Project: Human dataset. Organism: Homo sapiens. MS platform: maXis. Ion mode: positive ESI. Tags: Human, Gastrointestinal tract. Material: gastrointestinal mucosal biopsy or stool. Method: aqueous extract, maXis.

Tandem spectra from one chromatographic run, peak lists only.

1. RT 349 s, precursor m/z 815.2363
Dominant [over 60%]: 129.102 | Major [25 to 60%]: 120.080; 315.165; 226.117; 136.076; 240.131 | Minor [5 to 25%]: 226.154; 209.092; 169.134; 600.295; 159.074; 218.116; 199.107; 277.117; 181.097; 155.083; 104.054; 183.150; 198.123; 239.152; 157.096; 372.185

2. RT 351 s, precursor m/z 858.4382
Dominant [over 60%]: 129.103; 120.081 | Major [25 to 60%]: 185.091; 215.138; 227.100; 136.075; 143.118; 226.117; 186.126; 195.113; 269.119; 185.164; 213.090; 209.138; 213.156; 110.072; 143.083; 211.140; 166.088; 245.078; 613.286; 212.100

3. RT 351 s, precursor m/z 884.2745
Dominant [over 60%]: 129.102; 136.075 | Major [25 to 60%]: 102.053; 237.134; 155.080; 195.110; 262.120; 323.170; 141.103; 227.105; 539.292; 120.081; 201.121; 805.446; 226.117; 367.136; 197.128; 243.191; 185.092; 593.324; 198.088; 130.063

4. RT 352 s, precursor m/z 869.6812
Dominant [over 60%]: 159.091; 199.107; 129.101; 227.101; 110.071; 120.080 | Major [25 to 60%]: 136.076; 173.089; 211.142; 310.137; 130.066; 141.103; 215.138; 187.106; 147.075; 188.070; 415.150; 183.152; 217.073; 213.084; 328.150; 186.120

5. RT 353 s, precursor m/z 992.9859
Dominant [over 60%]: 120.079; 129.102 | Major [25 to 60%]: 136.076; 207.113; 513.313; 209.092; 195.112; 286.146; 213.089; 154.048; 159.091; 331.133; 231.095; 245.129; 197.128; 298.111; 201.124; 343.193; 238.119; 183.150; 160.097; 186.085

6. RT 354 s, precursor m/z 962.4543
Dominant [over 60%]: 374.166; 627.302 | Major [25 to 60%]: 242.112; 136.073; 341.179; 185.092; 470.222 | Minor [5 to 25%]: 628.307; 129.103; 227.104; 357.139; 155.082; 268.162; 375.167; 541.261; 213.085; 357.167; 243.117; 120.080; 629.307; 226.116; 133.060

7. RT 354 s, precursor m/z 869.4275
Dominant [over 60%]: 120.081; 129.102 | Major [25 to 60%]: 143.119; 197.128; 136.074; 193.095; 155.080; 213.090; 227.102; 185.094; 130.063; 159.086; 102.052; 171.109; 280.171; 493.271; 483.256; 151.082; 110.071; 407.185; 173.130; 356.156

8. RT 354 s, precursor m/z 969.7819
Dominant [over 60%]: 120.081; 159.090; 185.091; 129.103 | Major [25 to 60%]: 243.133; 136.078; 187.104; 183.150; 212.103; 138.055; 756.819; 226.117; 255.151; 297.123; 101.072; 676.333; 374.170; 627.308; 173.135; 173.092; 246.108; 423.216

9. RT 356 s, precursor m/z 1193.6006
Dominant [over 60%]: 120.081; 214.116; 280.164; 212.106; 155.081 | Major [25 to 60%]: 181.098; 199.109; 129.102; 267.150; 171.107; 261.142; 493.271; 658.349; 110.071; 298.173; 447.220; 540.272; 313.154; 157.098; 553.287; 197.091; 297.152

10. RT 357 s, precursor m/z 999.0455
Dominant [over 60%]: 159.091; 129.102; 542.234 | Major [25 to 60%]: 120.081; 357.155; 471.199; 136.076; 298.139; 329.164; 171.111; 543.239 | Minor [5 to 25%]: 358.149; 199.107; 343.164; 181.094; 216.110; 230.077; 201.125; 186.126; 744.403; 244.126; 169.097

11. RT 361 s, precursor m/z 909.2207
Dominant [over 60%]: 129.102 | Major [25 to 60%]: 136.074; 120.081 | Minor [5 to 25%]: 110.071; 169.095; 173.091; 173.132; 217.076; 183.149; 227.103; 155.084; 201.126; 148.060; 213.089; 205.095; 202.089; 423.210; 130.104; 143.118; 167.079; 244.093; 119.049

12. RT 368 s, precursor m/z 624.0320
Dominant [over 60%]: 622.030 | Minor [5 to 25%]: 540.005; 477.988 | Trace [up to 5%]: 558.016; 393.969; 475.993
